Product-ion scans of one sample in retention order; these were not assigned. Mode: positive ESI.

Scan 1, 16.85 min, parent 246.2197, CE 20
[70.069=100.0]

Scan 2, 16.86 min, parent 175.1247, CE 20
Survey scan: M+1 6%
[70.068=100.0|71.071=6.5|72.085=5.1|116.075=29.9|130.102=12.3|158.097=7.3|175.124=30.2]

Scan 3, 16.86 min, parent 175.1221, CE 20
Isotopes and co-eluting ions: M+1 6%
[70.068=100.0|71.071=5.6|72.084=7.1|116.075=30.0|130.102=11.4|158.096=5.1|175.124=27.5]

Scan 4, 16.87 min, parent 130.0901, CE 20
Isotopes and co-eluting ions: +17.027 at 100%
[70.068=100.0|116.074=20.3]

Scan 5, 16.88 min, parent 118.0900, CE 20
[70.068=38.5|118.090=100.0]

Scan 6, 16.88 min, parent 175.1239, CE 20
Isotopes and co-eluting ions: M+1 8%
[70.068=100.0|71.052=2.8|71.071=6.3|72.084=5.9|112.091=2.9|116.075=26.3|130.101=9.2|158.097=6.4|175.124=23.3]

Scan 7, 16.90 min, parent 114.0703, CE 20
[70.068=100.0]

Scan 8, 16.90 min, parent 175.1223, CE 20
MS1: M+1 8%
[70.068=100.0|71.052=2.6|71.072=3.7|72.084=5.2|116.075=25.9|130.102=10.8|158.098=6.3|175.124=22.1]

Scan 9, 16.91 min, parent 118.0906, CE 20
[70.068=37.8|118.090=100.0]

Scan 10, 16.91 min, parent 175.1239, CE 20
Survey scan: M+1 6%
[70.068=100.0|71.053=3.4|71.072=3.6|72.084=5.0|112.091=3.2|116.075=29.9|130.102=13.2|158.097=5.1|175.124=24.3]

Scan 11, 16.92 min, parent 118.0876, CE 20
[118.090=100.0]

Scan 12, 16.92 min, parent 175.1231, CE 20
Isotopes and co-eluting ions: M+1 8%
[70.068=100.0|71.052=2.7|71.071=3.5|72.084=3.9|112.091=2.7|116.075=28.9|130.102=13.6|158.098=5.5|175.124=27.0]

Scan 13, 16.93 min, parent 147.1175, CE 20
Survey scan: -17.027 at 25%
[84.084=100.0]

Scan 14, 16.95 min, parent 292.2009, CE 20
[118.091=100.0|175.124=52.2]

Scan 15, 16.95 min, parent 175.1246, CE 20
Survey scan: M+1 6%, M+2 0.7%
[70.068=100.0|71.052=3.0|71.071=3.9|72.084=5.2|112.091=3.1|116.074=25.7|130.101=12.0|158.097=5.9|175.124=24.3]

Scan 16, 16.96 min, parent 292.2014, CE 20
[118.090=100.0|175.123=43.7]

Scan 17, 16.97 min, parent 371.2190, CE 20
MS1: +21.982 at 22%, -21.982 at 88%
[197.106=100.0]

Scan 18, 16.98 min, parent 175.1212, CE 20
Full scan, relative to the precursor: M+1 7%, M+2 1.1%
[70.068=100.0|71.053=2.4|71.071=3.5|72.084=3.0|112.090=3.2|116.074=24.6|130.102=10.0|158.097=5.1|175.124=26.9]

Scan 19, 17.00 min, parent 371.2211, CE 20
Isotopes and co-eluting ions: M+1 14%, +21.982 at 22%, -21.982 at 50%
[179.094=18.6|197.107=100.0]

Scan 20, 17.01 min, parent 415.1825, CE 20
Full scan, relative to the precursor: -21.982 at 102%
[219.088=100.0]

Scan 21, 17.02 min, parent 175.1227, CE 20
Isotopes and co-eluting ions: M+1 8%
[70.068=100.0|71.053=2.8|71.072=5.4|72.083=5.0|112.091=3.3|116.075=26.1|130.102=10.1|158.097=3.8|175.124=22.7]

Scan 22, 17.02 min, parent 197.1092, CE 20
[179.096=100.0]

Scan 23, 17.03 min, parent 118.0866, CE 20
[70.068=100.0]

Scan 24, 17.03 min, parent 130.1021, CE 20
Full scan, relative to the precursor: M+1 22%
[70.068=100.0]

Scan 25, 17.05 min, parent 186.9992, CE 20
[104.996=100.0]

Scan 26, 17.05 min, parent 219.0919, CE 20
[98.978=100.0|219.089=93.6]

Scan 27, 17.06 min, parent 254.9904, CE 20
[90.981=20.1|104.996=100.0]

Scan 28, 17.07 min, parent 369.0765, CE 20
[197.107=100.0|219.088=45.2]

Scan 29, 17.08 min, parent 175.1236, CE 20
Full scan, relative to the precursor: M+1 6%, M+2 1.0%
[70.068=100.0|71.052=2.5|71.072=4.9|72.084=4.3|112.091=2.7|116.074=25.6|130.102=11.1|158.097=6.0|175.124=23.0]

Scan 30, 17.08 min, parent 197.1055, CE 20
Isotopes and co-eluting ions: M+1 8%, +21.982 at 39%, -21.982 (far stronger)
[137.073=42.3|138.057=44.8|179.096=100.0|180.080=44.1|197.106=46.6]

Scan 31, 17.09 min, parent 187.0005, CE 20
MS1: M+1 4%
[104.996=100.0]

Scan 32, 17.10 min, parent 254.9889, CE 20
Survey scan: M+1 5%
[90.980=28.0|104.996=100.0|172.986=3.1|187.001=4.7]

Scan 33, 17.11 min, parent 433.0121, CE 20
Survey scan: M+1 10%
[104.996=100.0|187.000=61.3|188.004=2.5|219.088=3.2|269.004=83.5|270.008=6.8|351.010=2.2]

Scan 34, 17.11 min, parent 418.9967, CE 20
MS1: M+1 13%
[90.980=11.3|104.996=100.0|172.984=13.1|187.001=49.0|219.087=4.3|254.988=31.1|269.004=42.1]

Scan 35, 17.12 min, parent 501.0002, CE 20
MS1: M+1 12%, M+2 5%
[90.979=5.3|104.996=50.9|172.985=13.1|187.000=69.7|219.088=4.9|254.989=44.0|269.004=100.0|270.006=4.7|336.994=6.6|351.008=12.3|418.996=39.8|433.011=17.1|500.997=7.2]

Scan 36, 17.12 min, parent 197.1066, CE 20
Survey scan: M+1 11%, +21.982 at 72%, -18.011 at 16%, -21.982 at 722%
[137.074=39.2|138.057=83.6|179.096=100.0|180.077=41.4|197.107=38.6]

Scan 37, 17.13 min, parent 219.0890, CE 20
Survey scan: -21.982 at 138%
[159.055=23.1|219.089=100.0]

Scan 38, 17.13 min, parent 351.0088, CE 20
[104.996=100.0|105.999=2.7|187.000=40.0|269.004=27.4]

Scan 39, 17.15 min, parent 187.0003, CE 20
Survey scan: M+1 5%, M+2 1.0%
[104.996=100.0|106.000=2.7]

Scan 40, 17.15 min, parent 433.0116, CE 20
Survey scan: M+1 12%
[104.996=100.0|106.000=2.0|187.000=55.3|188.004=2.1|269.004=70.8|270.007=4.8|351.009=2.2|433.013=2.1]

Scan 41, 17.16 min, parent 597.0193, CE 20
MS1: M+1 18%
[104.996=12.4|187.001=26.5|269.004=100.0|270.008=5.7|351.008=6.9|433.013=51.2|434.016=5.7|515.017=30.7|516.019=4.0|597.020=4.5]

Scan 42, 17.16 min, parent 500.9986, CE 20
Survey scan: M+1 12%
[90.980=6.5|104.996=72.4|172.985=11.7|187.001=86.3|188.003=7.2|254.989=41.8|269.004=100.0|270.007=6.4|336.992=8.8|351.008=10.3|418.996=38.0|419.996=4.6|433.013=18.8|500.999=7.7]

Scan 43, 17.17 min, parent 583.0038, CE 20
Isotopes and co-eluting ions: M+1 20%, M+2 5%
[104.996=21.6|187.000=37.3|254.988=35.9|269.004=100.0|270.009=6.8|351.010=7.1|418.996=34.4|420.003=3.9|433.011=30.6|434.015=4.7|501.000=32.7|502.000=3.9|515.015=15.6|583.004=4.5]

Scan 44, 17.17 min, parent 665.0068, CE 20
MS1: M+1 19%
[104.997=7.5|187.001=13.9|254.988=27.7|269.005=100.0|270.010=8.1|351.006=17.4|418.996=27.6|433.014=40.6|500.999=59.4|502.001=8.1|515.015=49.0|516.019=7.6|583.006=10.7|665.006=20.0]

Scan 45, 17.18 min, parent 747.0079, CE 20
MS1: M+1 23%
[187.000=11.6|254.990=24.1|269.004=100.0|270.008=12.2|351.009=22.6|418.996=55.2|433.012=83.2|434.019=13.0|501.000=68.8|515.016=76.2|583.005=54.0|597.017=34.7|665.008=24.3|747.015=32.5]

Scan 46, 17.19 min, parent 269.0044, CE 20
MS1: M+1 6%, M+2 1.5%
[104.996=100.0|105.999=2.5|187.001=8.9]

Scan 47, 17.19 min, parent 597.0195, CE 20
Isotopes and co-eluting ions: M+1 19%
[104.996=13.5|187.000=24.6|269.004=100.0|270.008=8.1|351.008=5.3|433.012=46.0|434.016=5.6|515.016=32.2|516.020=4.4|597.018=5.5]

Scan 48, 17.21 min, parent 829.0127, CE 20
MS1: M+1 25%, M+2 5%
[254.990=13.9|269.003=62.7|351.012=17.3|418.997=35.6|433.011=79.6|501.000=71.2|515.017=100.0|516.019=11.5|583.007=24.4|597.018=17.8|665.009=41.5|679.025=22.6|747.009=12.6|829.016=54.2]

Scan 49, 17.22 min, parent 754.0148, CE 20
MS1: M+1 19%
[187.000=17.7|269.005=99.0|351.009=24.1|418.995=29.1|433.011=78.2|434.018=14.9|500.999=36.5|515.015=100.0|516.020=18.8|597.021=26.0|679.021=22.7]

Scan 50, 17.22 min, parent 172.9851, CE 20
[70.068=100.0|71.052=2.7|72.083=4.8|90.980=14.3|104.996=16.8|116.074=25.8|130.102=15.1|158.096=4.4]

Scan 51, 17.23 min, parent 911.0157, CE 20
[269.004=57.4|418.999=26.6|433.015=69.0|501.000=47.9|515.016=100.0|516.023=20.6|583.010=31.7|597.020=38.7|665.006=24.4|679.034=22.8|747.003=21.6|829.015=26.2|911.019=45.8]

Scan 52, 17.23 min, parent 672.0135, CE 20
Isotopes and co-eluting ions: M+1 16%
[104.996=10.3|187.001=22.5|254.987=11.6|269.004=100.0|270.007=7.8|351.007=13.0|418.995=15.3|433.011=56.9|434.014=7.4|501.002=21.0|515.016=58.3|516.013=7.0|597.021=13.1|665.009=7.7]

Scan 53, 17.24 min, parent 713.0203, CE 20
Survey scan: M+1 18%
[104.997=8.8|187.000=19.9|254.989=12.9|269.005=100.0|351.008=17.8|418.995=22.5|433.013=74.1|434.017=9.0|501.000=34.1|515.015=70.2|516.021=12.6|597.020=17.1|665.007=10.0|679.026=12.2]

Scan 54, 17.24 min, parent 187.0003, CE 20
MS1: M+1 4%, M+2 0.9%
[104.996=100.0|106.000=2.5]

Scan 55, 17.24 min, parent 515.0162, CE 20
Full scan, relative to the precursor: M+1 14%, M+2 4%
[104.996=39.5|187.000=61.0|188.004=3.3|269.004=100.0|270.008=6.4|351.007=12.3|433.012=45.6|434.015=4.8|515.015=10.0]

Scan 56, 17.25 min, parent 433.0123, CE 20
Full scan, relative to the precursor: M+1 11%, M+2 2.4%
[104.996=100.0|187.000=61.3|188.004=2.6|269.004=72.7|270.007=4.8]

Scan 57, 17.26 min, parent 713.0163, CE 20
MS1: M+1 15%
[187.000=18.7|254.989=12.9|269.004=100.0|351.006=14.2|383.093=10.0|418.995=20.2|433.012=65.9|434.015=11.4|501.000=26.2|515.016=73.9|516.016=10.3|583.003=10.7|597.020=18.7|679.026=11.6]

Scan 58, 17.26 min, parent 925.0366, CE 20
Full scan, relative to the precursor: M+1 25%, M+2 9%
[269.005=18.6|433.012=47.2|434.016=6.6|515.015=100.0|516.020=13.3|597.023=58.3|598.024=8.5|679.027=37.8|680.026=7.2|761.028=31.6|843.034=22.3|925.032=47.3]

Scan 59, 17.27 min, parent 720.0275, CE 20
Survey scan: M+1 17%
[104.996=10.8|187.000=17.7|269.004=97.5|270.008=8.9|351.008=14.7|433.013=80.4|434.014=10.6|515.015=100.0|516.019=12.1|597.022=25.1|598.026=5.2|679.025=12.3]

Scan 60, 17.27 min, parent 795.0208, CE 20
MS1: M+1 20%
[187.000=13.2|269.004=71.9|351.010=28.2|418.996=14.2|433.012=81.4|434.014=13.7|501.001=29.2|515.016=100.0|516.020=12.2|583.004=20.5|597.020=30.7|665.008=14.6|679.021=23.9|761.031=13.4]

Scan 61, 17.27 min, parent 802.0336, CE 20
[187.000=9.5|269.005=65.5|351.009=13.5|433.013=67.4|434.016=7.2|515.014=100.0|516.022=19.4|597.019=36.7|598.021=8.4|679.020=25.2|761.027=13.6]

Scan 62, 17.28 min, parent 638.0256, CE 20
[104.996=16.4|187.000=23.1|269.004=100.0|270.007=8.8|351.007=10.4|433.012=54.2|434.014=6.2|435.014=2.2|515.017=47.8|516.021=7.2|597.019=16.6|598.018=3.0]

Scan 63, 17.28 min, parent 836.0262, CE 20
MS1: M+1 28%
[269.005=67.8|351.009=15.1|418.997=16.4|433.012=75.1|500.999=24.9|515.016=100.0|516.019=19.5|583.003=17.8|597.019=28.5|665.011=15.3|679.023=28.2|747.013=11.3|761.032=11.3|829.015=10.5]

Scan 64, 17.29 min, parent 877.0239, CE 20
[269.005=38.1|418.998=14.9|433.012=51.4|501.001=26.3|515.017=100.0|516.018=14.2|583.005=15.4|597.024=28.1|665.005=16.6|679.020=32.9|747.016=14.6|761.026=15.1|829.022=16.3|843.035=14.2]

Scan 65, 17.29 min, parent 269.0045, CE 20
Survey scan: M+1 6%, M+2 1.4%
[104.996=100.0|106.000=5.1|187.001=27.6]

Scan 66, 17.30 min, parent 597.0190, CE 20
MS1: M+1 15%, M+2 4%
[104.996=14.1|187.000=27.6|269.004=100.0|270.008=6.5|351.008=6.5|433.012=44.8|434.014=4.8|515.015=36.2|516.019=5.3|597.020=4.9]

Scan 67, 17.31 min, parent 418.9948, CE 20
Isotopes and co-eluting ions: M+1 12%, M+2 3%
[90.980=7.9|104.996=100.0|105.999=3.0|172.984=12.0|187.000=50.9|188.005=2.0|254.988=30.4|269.004=43.5|270.008=2.7]

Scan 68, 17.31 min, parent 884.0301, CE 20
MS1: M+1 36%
[269.003=39.1|351.008=9.1|433.012=54.9|434.017=10.0|515.015=100.0|516.023=14.8|597.018=37.5|679.021=41.2|680.022=8.3|761.029=30.7|843.031=23.1]

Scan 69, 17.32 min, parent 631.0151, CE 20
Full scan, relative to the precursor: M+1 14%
[104.996=17.3|187.001=24.4|254.988=10.6|269.004=100.0|270.009=6.2|351.009=12.4|418.994=14.6|433.011=46.6|434.015=5.6|501.000=18.0|515.015=33.6|516.020=5.0|583.006=6.5|597.023=8.6]

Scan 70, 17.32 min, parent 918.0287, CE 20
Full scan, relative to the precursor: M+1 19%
[269.005=31.8|351.007=10.6|418.996=11.0|433.012=52.3|434.013=11.7|500.999=27.0|515.018=100.0|516.018=11.3|597.020=40.1|665.004=13.1|679.027=37.4|761.025=23.5|829.010=14.2|843.033=23.8]

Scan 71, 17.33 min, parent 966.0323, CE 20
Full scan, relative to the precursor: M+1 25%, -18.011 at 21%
[269.005=35.5|433.011=65.5|515.016=100.0|516.019=21.4|597.021=57.0|679.021=59.7|761.021=38.4|843.034=46.3|925.038=25.3]

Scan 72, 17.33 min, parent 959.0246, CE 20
[269.005=41.3|433.013=72.0|500.994=22.3|515.016=100.0|597.022=41.0|679.022=56.9|747.013=23.4|761.027=24.2|843.030=29.9|911.019=25.9]

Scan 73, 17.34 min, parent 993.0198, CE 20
[269.001=25.5|433.013=33.5|501.000=36.4|515.016=100.0|583.005=17.9|597.026=25.4|665.009=49.5|679.023=47.8|747.011=19.8|761.030=24.3|829.017=39.7|830.008=16.0|843.034=17.5|993.021=64.5]

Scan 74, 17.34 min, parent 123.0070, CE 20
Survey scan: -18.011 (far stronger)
[81.035=100.0]

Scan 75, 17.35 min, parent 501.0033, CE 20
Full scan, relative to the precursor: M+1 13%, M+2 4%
[90.980=4.6|104.996=73.5|172.985=12.5|187.000=77.5|188.004=3.7|254.988=40.4|269.004=100.0|270.009=7.4|336.991=10.4|351.008=11.1|418.995=48.9|420.000=5.0|433.011=27.6|500.998=6.3]

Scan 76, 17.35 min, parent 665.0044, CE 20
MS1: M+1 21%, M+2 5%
[104.997=8.8|187.000=9.6|254.988=21.3|269.004=100.0|270.008=6.7|336.993=6.1|351.007=14.7|418.995=23.9|433.010=38.0|500.999=59.4|501.999=6.0|515.015=40.8|583.003=10.6|665.006=23.3]

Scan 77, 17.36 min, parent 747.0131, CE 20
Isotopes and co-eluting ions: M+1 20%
[187.001=14.3|254.988=22.3|269.004=100.0|351.008=22.3|418.996=45.2|433.012=89.5|434.017=12.2|501.000=51.3|515.017=54.5|583.003=49.9|584.005=12.8|597.020=24.4|665.007=19.9|747.011=34.3]

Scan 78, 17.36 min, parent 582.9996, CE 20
[104.996=19.6|187.000=31.5|254.989=29.7|269.004=100.0|270.008=7.5|336.990=3.2|351.007=5.8|418.996=31.2|419.999=3.4|433.013=33.7|501.000=29.3|502.007=3.8|515.017=11.7|583.003=4.9]

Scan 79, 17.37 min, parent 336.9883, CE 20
[90.980=11.6|104.996=100.0|106.000=3.2|172.985=12.2|187.000=31.5|188.003=2.2|254.989=14.0|269.004=8.3]

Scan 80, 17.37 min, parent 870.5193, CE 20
[269.004=45.4|433.013=76.3|500.994=26.8|515.014=100.0|597.021=27.0|665.014=16.9|679.020=31.7|761.031=23.3|843.036=23.5]

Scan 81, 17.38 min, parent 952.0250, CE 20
[269.005=49.7|433.013=76.4|500.995=22.3|515.016=100.0|597.025=35.7|679.025=50.0|843.036=33.2]

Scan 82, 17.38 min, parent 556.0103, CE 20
[104.996=37.0|187.000=42.0|188.005=2.9|269.004=100.0|270.007=7.2|351.008=9.3|433.011=40.6|434.015=4.6|515.016=32.1|516.018=3.7]

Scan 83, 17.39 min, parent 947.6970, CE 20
[269.005=40.2|433.011=63.5|501.004=18.7|515.017=100.0|597.023=33.4|679.025=33.1|761.027=23.6|843.025=23.3]

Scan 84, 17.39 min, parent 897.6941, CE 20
[269.005=57.2|433.013=57.4|501.003=19.1|515.016=100.0|597.024=28.3|679.025=22.9|843.029=24.0]

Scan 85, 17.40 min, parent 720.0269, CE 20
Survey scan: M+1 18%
[104.996=7.6|187.000=19.4|269.005=100.0|270.008=7.1|351.009=15.3|433.013=93.2|434.015=10.0|515.016=97.0|516.021=11.7|517.022=4.1|597.020=23.3|598.024=5.7|679.023=20.9|680.023=3.5]

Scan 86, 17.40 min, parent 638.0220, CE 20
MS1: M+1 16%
[104.996=15.3|187.000=24.2|269.004=100.0|270.008=7.8|351.007=13.0|433.012=59.0|434.014=8.1|435.017=2.1|515.016=56.3|516.019=7.9|517.023=2.3|597.020=16.8|598.023=3.5]

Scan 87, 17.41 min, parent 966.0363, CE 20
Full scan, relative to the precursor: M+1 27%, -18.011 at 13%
[269.004=26.8|433.012=41.8|515.014=100.0|516.020=13.8|597.019=40.5|598.023=8.0|679.023=42.4|761.027=28.4|843.030=35.6|925.034=23.2]

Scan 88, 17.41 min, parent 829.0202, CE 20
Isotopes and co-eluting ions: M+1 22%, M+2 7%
[269.004=32.8|351.009=13.6|418.995=22.8|433.012=64.2|501.001=58.0|502.004=10.4|515.017=100.0|516.019=15.7|583.005=18.4|597.021=16.3|665.006=29.2|679.021=16.1|747.011=10.2|829.017=40.2]

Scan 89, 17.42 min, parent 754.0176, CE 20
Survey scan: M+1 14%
[187.000=16.6|254.990=12.7|269.004=100.0|351.009=16.1|418.996=15.1|433.012=75.6|434.014=12.6|501.000=24.1|515.016=96.0|516.018=14.7|583.005=10.5|597.019=21.3|665.012=8.8|679.026=19.6]

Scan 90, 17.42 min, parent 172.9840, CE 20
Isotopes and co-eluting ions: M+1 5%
[70.068=57.4|90.980=68.5|104.996=100.0|116.074=16.2]

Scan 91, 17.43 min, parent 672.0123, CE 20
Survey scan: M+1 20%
[104.996=13.0|187.001=24.5|254.988=11.1|269.004=100.0|270.008=6.4|351.009=15.7|418.995=14.8|433.012=58.8|434.013=6.5|501.000=21.1|515.015=59.6|516.020=9.1|597.022=10.7|665.005=6.9]

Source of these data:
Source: Homo sapiens
MS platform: Bruker Impact II QqTOF
Preparation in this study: Serum extracted with methanol and methyl tert-butyl ether, polar phase reconstituted in acetonitrile/water; HILIC (SeQuant ZIC-pHILIC) LC-MS/MS on Bruker Impact II QqTOF, data-dependent acquisition, positive mode.
Study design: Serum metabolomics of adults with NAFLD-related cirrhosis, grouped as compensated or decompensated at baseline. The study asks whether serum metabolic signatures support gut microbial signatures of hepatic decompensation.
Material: serum
Method: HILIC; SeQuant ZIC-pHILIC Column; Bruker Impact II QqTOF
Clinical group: compensated NAFLD-related cirrhosis
Sample: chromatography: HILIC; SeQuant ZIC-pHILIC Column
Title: Cirrhosis-related metabolomics study
